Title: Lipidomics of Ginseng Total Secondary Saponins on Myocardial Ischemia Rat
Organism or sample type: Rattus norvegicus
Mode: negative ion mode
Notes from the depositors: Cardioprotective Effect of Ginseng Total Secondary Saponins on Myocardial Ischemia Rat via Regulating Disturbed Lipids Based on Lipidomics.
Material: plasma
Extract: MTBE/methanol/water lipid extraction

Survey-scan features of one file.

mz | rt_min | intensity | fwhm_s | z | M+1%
855.585 | 12.34 | 8.4e3 | 11 | - | -
792.532 | 12.35 | 2.2e4 | 7 | 1 | 42
861.550 | 12.37 | 1.2e5 | 7 | 1 | 54
738.509 | 12.39 | 3.6e4 | 5 | 1 | 46
870.548 | 12.39 | 2.6e4 | 9 | 1 | 51
764.546 | 12.39 | 1.9e4 | 5 | 1 | 38
819.551 | 12.39 | 1.7e4 | 8 | 1 | 35
862.598 | 12.39 | 1.3e4 | 5 | 1 | 58
761.582 | 12.39 | 9.4e3 | 6 | - | -
828.575 | 12.40 | 1.0e6 | 5 | 1 | 46
852.576 | 12.40 | 3.1e5 | 14 | 1 | 50
810.529 | 12.40 | 1.2e5 | 6 | 1 | 50
414.288 | 12.40 | 3.5e4 | 5 | 2 | 48
426.288 | 12.40 | 1.1e4 | 14 | - | -
768.555 | 12.40 | 9.5e3 | 5 | 1 | 55
414.293 | 12.40 | 8.5e3 | 4 | - | -
760.515 | 12.40 | 8.5e3 | 7 | - | -
746.514 | 12.42 | 4.8e4 | 5 | 1 | 55
764.524 | 12.42 | 4.7e4 | 5 | 1 | 50
896.564 | 12.42 | 2.8e4 | 6 | 1 | 46
818.548 | 12.42 | 1.7e4 | 6 | - | -
810.566 | 12.44 | 6.4e4 | 5 | 1 | 51
713.475 | 12.44 | 5.0e4 | 13 | 1 | 43
714.509 | 12.44 | 3.2e4 | 5 | 1 | 55
790.561 | 12.44 | 2.3e4 | 5 | 1 | 44
740.494 | 12.44 | 2.1e4 | 13 | - | -
845.567 | 12.44 | 1.0e4 | 6 | - | -
600.390 | 12.44 | 1.0e4 | 13 | - | -
887.566 | 12.46 | 3.0e5 | 4 | 1 | 48
840.576 | 12.46 | 1.4e5 | 5 | 1 | 53
911.566 | 12.46 | 5.9e4 | 4 | 1 | 53
772.529 | 12.46 | 2.3e4 | 4 | 1 | 45
851.629 | 12.46 | 2.1e4 | 4 | 1 | 55
866.592 | 12.46 | 1.2e4 | 12 | 1 | 60
443.782 | 12.46 | 9.7e3 | 5 | - | -
812.582 | 12.47 | 1.1e5 | 7 | 1 | 48
740.525 | 12.47 | 1.9e4 | 6 | 1 | 43
836.583 | 12.47 | 1.7e4 | 15 | - | -
878.591 | 12.49 | 1.7e6 | 7 | 1 | 50
439.296 | 12.49 | 5.9e4 | 7 | 2 | 57
868.563 | 12.49 | 3.4e4 | 7 | 1 | 52
895.582 | 12.49 | 1.8e4 | 7 | 1 | 61
439.302 | 12.49 | 1.5e4 | 5 | 2 | 44
946.580 | 12.51 | 4.9e4 | 6 | 1 | 62
816.576 | 12.52 | 1.1e5 | 6 | 1 | 46
904.608 | 12.52 | 1.6e4 | 5 | 1 | 54
899.566 | 12.52 | 9.0e3 | 7 | 1 | 72
786.566 | 12.52 | 9.0e3 | 5 | 1 | 49
838.598 | 12.54 | 9.3e4 | 5 | 1 | 48
788.582 | 12.54 | 2.8e4 | 4 | 1 | 50
864.613 | 12.54 | 8.5e3 | 8 | 1 | 56
778.560 | 12.56 | 9.4e5 | 4 | 1 | 40
775.597 | 12.56 | 2.0e5 | 4 | 1 | 44
722.514 | 12.56 | 1.5e5 | 4 | 1 | 39
913.582 | 12.56 | 7.1e4 | 4 | 1 | 52
846.548 | 12.56 | 2.7e4 | 4 | - | -
768.532 | 12.56 | 1.6e4 | 4 | - | -
795.551 | 12.56 | 1.3e4 | 4 | - | -
718.540 | 12.56 | 1.0e4 | 4 | - | -
774.545 | 12.56 | 9.5e3 | 4 | 1 | 45
842.593 | 12.57 | 1.9e4 | 6 | 1 | 56
790.540 | 12.57 | 1.9e4 | 4 | 1 | 57
801.613 | 12.57 | 1.7e4 | 4 | 1 | 44
814.598 | 12.57 | 1.5e4 | 4 | 1 | 39
804.576 | 12.59 | 6.3e5 | 6 | 1 | 46
880.608 | 12.59 | 2.3e5 | 5 | 1 | 52
748.530 | 12.59 | 6.4e4 | 9 | 1 | 54
402.288 | 12.59 | 2.4e4 | 6 | 2 | 41
872.564 | 12.59 | 1.8e4 | 4 | - | -
837.551 | 12.59 | 8.6e3 | 6 | - | -
854.591 | 12.62 | 4.5e6 | 6 | 1 | 49
427.296 | 12.62 | 1.3e5 | 6 | 2 | 58
844.564 | 12.62 | 4.8e4 | 6 | 1 | 50
427.301 | 12.62 | 3.8e4 | 8 | 2 | 48
922.580 | 12.62 | 3.4e4 | 7 | 1 | 55
871.583 | 12.62 | 2.3e4 | 7 | 1 | 44
827.630 | 12.62 | 1.3e4 | 6 | 1 | 47
804.535 | 12.62 | 9.1e3 | 4 | 1 | 38
744.556 | 12.62 | 8.5e3 | 5 | - | -
854.797 | 12.62 | 7.8e3 | 5 | 2 | 58
854.814 | 12.62 | 7.7e3 | 4 | 2 | 66
854.867 | 12.62 | 7.7e3 | 4 | 2 | 60
794.572 | 12.64 | 2.5e4 | 6 | 1 | 46
805.559 | 12.64 | 9.7e3 | 8 | - | -
892.608 | 12.64 | 7.5e3 | 7 | - | -
863.566 | 12.66 | 7.7e3 | 7 | 1 | 62
831.650 | 12.67 | 7.7e3 | 7 | - | -
415.296 | 12.69 | 8.6e4 | 7 | 2 | 46
831.574 | 12.69 | 2.9e4 | 7 | 1 | 44
853.644 | 12.69 | 2.7e4 | 10 | - | -
770.571 | 12.69 | 2.7e4 | 7 | 1 | 46
848.587 | 12.69 | 9.3e3 | 10 | - | -
831.633 | 12.69 | 8.4e3 | 7 | 1 | 34
830.591 | 12.71 | 2.7e6 | 7 | 1 | 46
898.579 | 12.71 | 6.8e4 | 7 | 1 | 43
415.301 | 12.71 | 1.9e4 | 7 | 2 | 40
766.521 | 12.71 | 8.0e3 | 3 | - | -
914.554 | 12.71 | 7.6e3 | 6 | - | -
820.564 | 12.72 | 4.0e4 | 7 | 1 | 56
880.607 | 12.74 | 1.5e5 | 6 | 1 | 56
766.540 | 12.74 | 1.1e5 | 6 | 1 | 50
716.524 | 12.74 | 2.2e4 | 6 | 1 | 43
736.530 | 12.74 | 8.6e3 | 4 | - | -
774.545 | 12.76 | 7.6e4 | 5 | 1 | 43
428.304 | 12.76 | 3.6e4 | 8 | 2 | 50
792.576 | 12.76 | 2.9e4 | 6 | 1 | 46
847.582 | 12.76 | 2.5e4 | 11 | - | -
742.540 | 12.77 | 6.8e4 | 5 | 1 | 51
762.567 | 12.77 | 2.3e4 | 6 | 1 | 52
789.613 | 12.77 | 1.4e4 | 6 | 1 | 55
796.587 | 12.77 | 9.5e3 | 7 | 1 | 58
428.309 | 12.77 | 8.2e3 | 7 | - | -
856.607 | 12.79 | 1.1e6 | 8 | 1 | 49
868.608 | 12.79 | 1.2e5 | 6 | 1 | 53
764.582 | 12.79 | 7.5e4 | 5 | 1 | 39
818.593 | 12.79 | 4.5e4 | 7 | 1 | 49
838.597 | 12.79 | 3.7e4 | 6 | 1 | 41
866.629 | 12.79 | 1.8e4 | 8 | 1 | 56
873.671 | 12.79 | 8.5e3 | 6 | 1 | 69
790.598 | 12.81 | 1.3e5 | 6 | 1 | 44
924.596 | 12.81 | 3.5e4 | 9 | 1 | 61
846.579 | 12.81 | 2.5e4 | 9 | - | -
841.645 | 12.81 | 2.2e4 | 6 | 1 | 57
906.624 | 12.81 | 1.4e4 | 6 | 1 | 39
788.582 | 12.81 | 1.2e4 | 6 | 1 | 51
858.584 | 12.81 | 9.5e3 | 6 | - | -
815.630 | 12.81 | 8.1e3 | 5 | 1 | 52
840.613 | 12.82 | 9.1e4 | 6 | 1 | 50
873.598 | 12.82 | 2.5e4 | 7 | 1 | 34
802.561 | 12.82 | 1.6e4 | 12 | 1 | 49
882.623 | 12.84 | 3.1e5 | 5 | 1 | 53
844.607 | 12.84 | 1.6e5 | 6 | 1 | 48
872.595 | 12.84 | 1.4e4 | 4 | - | -
950.612 | 12.84 | 1.3e4 | 4 | 1 | 66
912.597 | 12.84 | 1.1e4 | 7 | 1 | 47
441.312 | 12.84 | 1.0e4 | 4 | - | -
776.560 | 12.86 | 1.0e5 | 6 | 1 | 43
816.613 | 12.86 | 2.6e4 | 5 | 1 | 57
885.550 | 12.86 | 1.3e4 | 11 | - | -
892.644 | 12.86 | 1.2e4 | 5 | 1 | 43
768.556 | 12.86 | 1.2e4 | 5 | 1 | 42
814.598 | 12.86 | 8.4e3 | 5 | 1 | 62
778.578 | 12.88 | 1.7e4 | 5 | 1 | 55
806.591 | 12.89 | 1.0e6 | 5 | 1 | 44
750.545 | 12.89 | 3.9e5 | 5 | 1 | 43
874.580 | 12.89 | 4.1e4 | 5 | 1 | 49
403.296 | 12.89 | 3.4e4 | 4 | - | -
796.564 | 12.89 | 3.1e4 | 4 | 1 | 42
818.532 | 12.89 | 2.6e4 | 4 | 1 | 54
746.572 | 12.89 | 8.8e3 | 5 | - | -
700.530 | 12.91 | 3.4e4 | 6 | 1 | 54
870.624 | 12.91 | 1.3e4 | 7 | 1 | 53
803.629 | 12.93 | 1.1e5 | 6 | 1 | 49
900.595 | 12.93 | 5.9e4 | 7 | 1 | 40
752.562 | 12.93 | 3.7e4 | 11 | 1 | 44
822.579 | 12.93 | 3.0e4 | 6 | 1 | 79
908.640 | 12.93 | 1.8e4 | 5 | 1 | 35
806.571 | 12.93 | 1.3e4 | 4 | 1 | 37
871.615 | 12.93 | 1.2e4 | 6 | 1 | 44
832.607 | 12.94 | 1.3e6 | 6 | 1 | 47
416.304 | 12.94 | 4.5e4 | 6 | 2 | 46
416.309 | 12.94 | 1.1e4 | 5 | - | -
772.587 | 12.94 | 9.6e3 | 7 | - | -
414.822 | 12.94 | 8.1e3 | 4 | 2 | 54
829.644 | 12.96 | 2.8e5 | 8 | 1 | 48
726.545 | 12.96 | 3.4e4 | 5 | 1 | 40
877.216 | 12.96 | 2.4e4 | 5 | 1 | 63
849.598 | 12.96 | 1.8e4 | 8 | 1 | 50
855.659 | 12.98 | 1.9e6 | 6 | 1 | 50
858.623 | 12.98 | 2.3e5 | 7 | 1 | 49
427.830 | 12.98 | 5.5e4 | 6 | 2 | 60
427.835 | 12.98 | 1.7e4 | 5 | 2 | 42
923.648 | 12.99 | 6.4e4 | 8 | 1 | 56
845.631 | 12.99 | 5.2e4 | 7 | 1 | 70
872.651 | 12.99 | 2.8e4 | 7 | 1 | 44
795.639 | 12.99 | 1.8e4 | 6 | 1 | 34
777.564 | 12.99 | 1.1e4 | 5 | - | -
728.561 | 12.99 | 8.3e3 | 5 | - | -
848.595 | 12.99 | 7.4e3 | 8 | - | -
897.632 | 13.01 | 2.3e4 | 7 | 1 | 59
913.620 | 13.01 | 1.1e4 | 7 | 1 | 50
819.616 | 13.01 | 1.1e4 | 9 | - | -
926.611 | 13.01 | 1.0e4 | 9 | 1 | 52
939.623 | 13.01 | 8.2e3 | 5 | 1 | 60
718.540 | 13.01 | 8.0e3 | 5 | - | -
884.639 | 13.03 | 2.7e4 | 10 | 1 | 55
744.556 | 13.05 | 2.5e4 | 5 | 1 | 56
820.608 | 13.05 | 2.4e4 | 5 | 1 | 56
885.551 | 13.05 | 1.1e4 | 16 | - | -
866.593 | 13.05 | 8.9e3 | 6 | 1 | 59
740.494 | 13.07 | 3.2e4 | 17 | 1 | 41
802.575 | 13.07 | 2.5e4 | 4 | 1 | 56
853.577 | 13.07 | 2.3e4 | 17 | - | -
910.656 | 13.07 | 1.6e4 | 6 | 1 | 51
831.662 | 13.07 | 9.8e3 | 7 | - | -
852.657 | 13.07 | 7.8e3 | 5 | 1 | 49
846.622 | 13.08 | 2.7e4 | 7 | 1 | 60
527.448 | 13.08 | 1.9e4 | 4 | 1 | 27
778.576 | 13.10 | 1.4e5 | 4 | 1 | 45
826.559 | 13.10 | 6.6e4 | 15 | 1 | 47
